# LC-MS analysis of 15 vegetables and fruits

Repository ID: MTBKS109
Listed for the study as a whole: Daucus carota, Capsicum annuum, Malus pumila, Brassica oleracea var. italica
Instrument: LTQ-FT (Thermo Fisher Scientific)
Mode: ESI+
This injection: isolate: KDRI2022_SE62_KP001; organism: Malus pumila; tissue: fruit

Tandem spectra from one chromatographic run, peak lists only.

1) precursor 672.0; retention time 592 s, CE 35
MZ RelativeIntensity
659.6 0.95
644.6 0.14
639.1 0.40
637.4 0.23
626.5 0.21
604.3 1.00
567.2 0.38
526.0 0.35
477.6 0.31
213.0 0.31

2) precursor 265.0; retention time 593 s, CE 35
MZ RelativeIntensity
255.6 0.02
247.1 0.03
241.8 0.22
224.0 1.00
219.0 0.02

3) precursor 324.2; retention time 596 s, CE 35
MZ RelativeIntensity
268.2 1.00
212.0 0.03

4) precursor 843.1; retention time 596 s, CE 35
MZ RelativeIntensity
706.7 1.00

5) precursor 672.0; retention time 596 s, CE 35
MZ RelativeIntensity
663.3 0.26
660.7 0.84
654.8 0.18
651.1 0.98
641.8 0.21
640.5 0.13
636.1 0.36
629.3 1.00
628.3 0.60
567.2 0.21
551.5 0.35
509.6 0.23
476.8 0.33
308.5 0.24

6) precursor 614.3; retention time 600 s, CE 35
MZ RelativeIntensity
614.7 0.35
611.9 1.00
601.8 0.51
599.9 0.63
598.1 0.55
596.4 0.21
572.9 0.82
566.1 0.17
512.1 0.05
415.2 0.15
307.3 0.43

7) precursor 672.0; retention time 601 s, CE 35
MZ RelativeIntensity
656.5 0.26
654.0 0.18
650.0 0.88
648.4 0.96
647.1 1.00
642.5 0.50
641.3 0.51
627.8 0.18
578.1 0.15
575.1 0.11
556.1 0.09
498.3 0.10
492.3 0.08
322.9 0.38
248.5 0.45

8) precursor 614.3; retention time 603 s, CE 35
MZ RelativeIntensity
612.7 0.42
602.2 0.49
598.6 0.28
585.2 0.26
578.4 0.39
572.8 0.54
569.3 0.07
552.5 0.47
454.9 0.15
451.1 0.26
432.9 0.38
350.3 0.46
343.3 0.11
307.3 0.53
306.4 0.07
281.1 1.00
242.8 0.16
227.0 0.32

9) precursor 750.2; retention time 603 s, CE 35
MZ RelativeIntensity
737.3 1.00
713.4 0.98
699.2 0.24
509.1 0.11
499.1 0.08

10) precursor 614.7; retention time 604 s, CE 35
MZ RelativeIntensity
614.5 0.81
608.8 0.58
597.0 1.00
596.0 0.26
579.5 0.94
578.2 0.97
570.3 0.96
545.2 0.48
480.8 0.26
464.9 0.31
438.9 0.31
433.4 0.44
399.1 0.45
360.2 0.73
356.9 0.40
308.3 0.21
268.7 0.26

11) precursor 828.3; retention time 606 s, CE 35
MZ RelativeIntensity
819.0 0.03
810.4 0.05
796.4 0.03
792.4 0.02
772.6 0.02
754.5 0.04
666.2 0.28
648.2 1.00
630.4 0.12
612.4 0.07
504.2 0.10
486.4 0.36
467.8 0.06
407.8 0.02
342.3 0.06
324.2 0.32
306.2 0.19
288.1 0.09
271.2 0.02
245.8 0.03

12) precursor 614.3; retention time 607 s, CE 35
MZ RelativeIntensity
601.6 0.30
568.1 0.46
566.4 0.23
560.9 1.00
547.7 0.38
520.5 0.13
500.0 0.11
306.3 0.40

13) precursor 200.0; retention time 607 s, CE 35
MZ RelativeIntensity
191.7 0.08
191.0 0.03
182.0 0.04
158.8 1.00
142.5 0.04
83.9 0.03

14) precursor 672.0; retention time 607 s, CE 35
MZ RelativeIntensity
671.9 0.81
656.3 0.72
649.1 1.00
427.9 0.38

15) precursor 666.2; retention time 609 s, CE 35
MZ RelativeIntensity
504.3 0.10
486.2 1.00
468.3 0.04
450.4 0.03
342.3 0.03
324.2 0.45
306.2 0.15
288.1 0.06

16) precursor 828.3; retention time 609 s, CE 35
MZ RelativeIntensity
810.7 0.04
666.2 0.35
648.4 1.00
630.3 0.07
504.2 0.12
486.3 0.53
468.3 0.05
450.0 0.07
432.2 0.09
366.0 0.03
342.2 0.03
330.3 0.02
324.2 0.38
306.1 0.07
288.1 0.08

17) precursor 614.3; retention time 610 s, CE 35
MZ RelativeIntensity
605.0 0.08
596.8 0.05
595.5 0.30
591.8 1.00
525.9 0.04
514.7 0.43
350.4 0.24
307.4 0.13
305.4 0.28

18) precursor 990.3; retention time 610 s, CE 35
MZ RelativeIntensity
972.4 0.11
828.3 0.31
810.4 1.00
792.1 0.10
779.7 0.05
666.2 0.12
648.5 0.13
647.9 0.09
630.1 0.03
612.2 0.07
594.0 0.06
486.3 0.37
468.3 0.18
450.3 0.03
402.2 0.09
342.2 0.07
324.2 0.09
306.3 0.13
288.1 0.08

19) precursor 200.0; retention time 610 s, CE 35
MZ RelativeIntensity
191.6 0.07
182.1 0.05
158.8 1.00
142.5 0.05
83.9 0.02

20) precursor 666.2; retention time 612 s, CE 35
MZ RelativeIntensity
504.1 0.16
486.2 1.00
468.2 0.11
450.3 0.04
342.2 0.06
324.2 0.65
306.2 0.24
288.1 0.09

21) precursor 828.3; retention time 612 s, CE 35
MZ RelativeIntensity
816.6 0.03
810.5 0.08
779.1 0.03
666.3 0.32
648.3 1.00
630.2 0.07
612.2 0.05
504.3 0.09
486.2 0.60
468.3 0.09
450.2 0.04
342.1 0.07
324.3 0.18
306.2 0.10
288.2 0.18
270.0 0.05

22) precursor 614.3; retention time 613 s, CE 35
MZ RelativeIntensity
604.5 0.23
599.9 0.26
596.8 1.00
591.3 0.96
576.8 0.20
572.6 0.16
567.8 0.37
523.1 0.58
496.0 0.21
423.2 0.48
307.5 0.63

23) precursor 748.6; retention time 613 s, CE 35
MZ RelativeIntensity
748.5 0.99
739.4 0.62
708.0 1.00
701.9 0.70
387.4 0.48

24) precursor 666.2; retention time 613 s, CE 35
MZ RelativeIntensity
643.6 0.02
530.8 0.02
505.2 0.10
504.1 0.03
487.3 1.00
486.2 0.41
469.2 0.05
468.3 0.10
450.2 0.02
343.1 0.02
342.0 0.04
325.2 0.37
324.2 0.38
307.2 0.05
306.3 0.11
289.2 0.05
288.2 0.03
242.1 0.02
204.3 0.04

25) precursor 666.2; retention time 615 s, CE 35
MZ RelativeIntensity
504.2 0.13
486.2 1.00
468.3 0.08
450.3 0.04
342.2 0.05
324.1 0.55
306.1 0.18
288.2 0.09

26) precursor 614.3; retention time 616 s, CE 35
MZ RelativeIntensity
596.1 1.00
577.9 0.08
572.5 0.06
567.7 0.16
516.1 0.07
460.8 0.09
306.4 0.49
305.3 0.17
216.9 0.08
194.2 0.08

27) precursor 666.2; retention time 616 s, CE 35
MZ RelativeIntensity
639.6 0.04
505.3 0.16
504.2 0.15
487.2 1.00
486.2 0.78
469.1 0.12
468.2 0.09
451.3 0.03
432.1 0.02
343.4 0.04
342.1 0.06
325.2 0.31
324.1 0.48
307.2 0.11
306.2 0.16
289.1 0.09
288.2 0.10

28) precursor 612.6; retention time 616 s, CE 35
MZ RelativeIntensity
612.3 0.13
604.6 1.00
602.7 0.29
596.4 0.88
595.7 0.40
594.8 0.87
594.0 0.30
589.2 0.37
576.7 0.38
566.5 0.21
547.6 0.13
527.1 0.18
465.9 0.62
357.3 0.59
305.4 0.54

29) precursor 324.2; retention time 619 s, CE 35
MZ RelativeIntensity
268.1 1.00
212.1 0.03

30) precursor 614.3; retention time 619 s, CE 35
MZ RelativeIntensity
595.8 1.00
575.8 0.10
573.8 0.57
567.3 0.24
543.2 0.69
518.2 0.52

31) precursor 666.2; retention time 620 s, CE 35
MZ RelativeIntensity
654.0 0.03
635.6 0.03
630.7 0.03
505.1 0.09
504.4 0.07
487.2 1.00
486.2 0.48
469.4 0.06
468.3 0.02
451.0 0.05
450.3 0.05
343.2 0.11
325.2 0.15
324.2 0.55
307.2 0.09
306.2 0.16
289.1 0.05
288.3 0.05

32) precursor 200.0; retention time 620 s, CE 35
MZ RelativeIntensity
191.2 0.04
181.8 0.08
158.8 1.00
107.9 0.02
83.9 0.03
82.9 0.03

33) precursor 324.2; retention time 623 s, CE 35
MZ RelativeIntensity
268.1 1.00
212.1 0.03

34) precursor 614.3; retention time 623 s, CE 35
MZ RelativeIntensity
591.1 0.30
584.4 0.08
577.9 0.15
573.5 0.19
568.2 0.19
561.6 1.00
508.0 0.06
438.4 0.10
335.1 0.27
308.4 0.43
307.6 0.77
269.1 0.38
245.3 0.28
242.9 0.08

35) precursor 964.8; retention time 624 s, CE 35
MZ RelativeIntensity
956.0 0.43
941.3 1.00
832.0 0.20

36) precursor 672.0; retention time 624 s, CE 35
MZ RelativeIntensity
648.0 0.14
646.1 0.16
594.1 1.00
579.4 0.48
543.5 0.79
431.4 0.41
419.3 0.74
418.6 0.25

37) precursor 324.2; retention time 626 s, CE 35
MZ RelativeIntensity
268.1 1.00
212.1 0.03

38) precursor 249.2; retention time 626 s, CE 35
MZ RelativeIntensity
231.1 0.16
220.9 0.04
206.9 0.03
202.9 0.04
193.0 0.03
191.2 0.02
189.0 0.05
174.9 0.12
172.9 1.00
132.7 0.02
116.9 0.13
114.8 0.34
100.9 0.04

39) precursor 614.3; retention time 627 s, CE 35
MZ RelativeIntensity
601.9 0.15
596.3 0.30
595.1 0.25
591.6 1.00
578.7 0.32
572.8 0.24
566.7 0.10
549.8 0.19
518.3 0.20
350.6 0.31
349.6 0.09
323.4 0.09
308.4 0.11
307.4 0.08

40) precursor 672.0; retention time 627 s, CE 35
MZ RelativeIntensity
663.8 0.34
659.3 1.00
654.4 0.35
636.9 0.15
635.8 0.41
630.6 0.26
626.2 0.30
573.3 0.39
567.2 0.42
484.0 0.14
331.3 0.41

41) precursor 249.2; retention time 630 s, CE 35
MZ RelativeIntensity
231.0 0.19
220.9 0.03
213.1 0.03
203.1 0.05
189.1 0.04
175.0 0.10
173.0 1.00
116.9 0.18
114.9 0.37
100.9 0.09

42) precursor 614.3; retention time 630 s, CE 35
MZ RelativeIntensity
595.7 0.30
590.8 0.91
567.9 0.61
552.1 0.45
533.8 0.73
532.1 1.00
510.9 0.38
447.4 0.83
360.2 0.61
353.2 0.83
305.2 0.49

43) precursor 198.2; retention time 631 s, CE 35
MZ RelativeIntensity
180.0 0.29
156.9 0.14
155.9 0.15
142.1 0.12
139.1 0.15
128.0 0.32
125.0 0.19
124.2 0.10
123.0 0.11
121.0 0.49
114.0 0.23
111.0 0.51
109.9 0.08
109.0 0.10
107.0 0.40
99.9 0.26
96.9 1.00
95.0 0.48
92.9 0.39
86.0 0.23
84.8 0.09
82.8 0.88
80.9 0.49
78.9 0.20
71.9 0.22
70.9 0.15
68.9 0.36
66.9 0.11

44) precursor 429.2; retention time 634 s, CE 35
MZ RelativeIntensity
418.2 0.29
412.2 0.11
411.5 0.18
410.9 0.36
400.6 0.37
399.6 0.12
385.5 0.19
383.7 0.42
383.0 0.29
371.4 0.11
364.9 0.27
360.9 0.52
359.5 0.31
344.9 0.51
341.3 0.17
330.8 0.41
319.2 0.38
309.3 0.20
292.6 0.38
287.1 0.44
276.8 1.00
274.9 0.28
267.1 0.15
263.3 0.10
261.1 0.11
239.4 0.18
193.0 0.29
164.9 0.23

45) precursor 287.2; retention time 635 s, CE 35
MZ RelativeIntensity
269.0 1.00
259.4 0.16
257.0 0.10
256.3 0.09
251.1 0.14
245.9 0.11
245.2 0.24
243.0 0.18
242.3 0.25
241.0 0.49
233.2 0.07
226.8 0.07
224.9 0.67
222.9 0.14
221.0 0.15
215.3 0.08
212.9 0.07
208.9 0.08
199.0 0.14
196.9 0.06
189.1 0.09
187.2 0.12
177.0 0.06
175.1 0.11
150.9 0.05
133.0 0.06
127.0 0.07
123.1 0.05

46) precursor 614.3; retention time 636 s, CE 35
MZ RelativeIntensity
598.6 0.06
596.2 0.20
569.7 0.08
568.8 0.05
568.1 0.05
567.1 0.13
530.1 0.40
529.5 1.00
528.3 0.77
485.1 0.12
482.7 0.06
468.9 0.11
458.5 0.05
451.1 0.06
445.2 0.26
416.3 0.08
393.9 0.04
307.2 0.05

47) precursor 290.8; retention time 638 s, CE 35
MZ RelativeIntensity
206.8 1.00
122.9 0.03

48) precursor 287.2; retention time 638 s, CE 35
MZ RelativeIntensity
269.1 1.00
259.2 0.14
256.9 0.06
251.0 0.20
246.0 0.06
243.1 0.14
241.0 0.41
231.1 0.04
229.5 0.03
226.2 0.08
225.0 0.28
223.0 0.15
219.0 0.05
212.9 0.21
208.9 0.04
202.9 0.08
199.1 0.07
197.3 0.03
191.2 0.11
187.1 0.06
185.1 0.04
178.1 0.12
175.1 0.03
163.0 0.08
161.0 0.06
122.9 0.10
109.0 0.07
94.9 0.06

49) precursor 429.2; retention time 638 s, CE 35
MZ RelativeIntensity
411.5 0.05
410.8 0.03
382.7 0.07
370.3 0.04
369.2 0.02
362.4 0.03
360.6 0.11
358.9 0.03
357.4 0.04
344.8 0.19
343.2 0.03
292.7 0.68
276.8 1.00
274.8 0.21
261.2 0.03
209.0 0.14
206.8 0.05

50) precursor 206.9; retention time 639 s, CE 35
MZ RelativeIntensity
122.7 1.00

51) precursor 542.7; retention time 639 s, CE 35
MZ RelativeIntensity
458.5 1.00
374.6 0.07
290.8 0.13
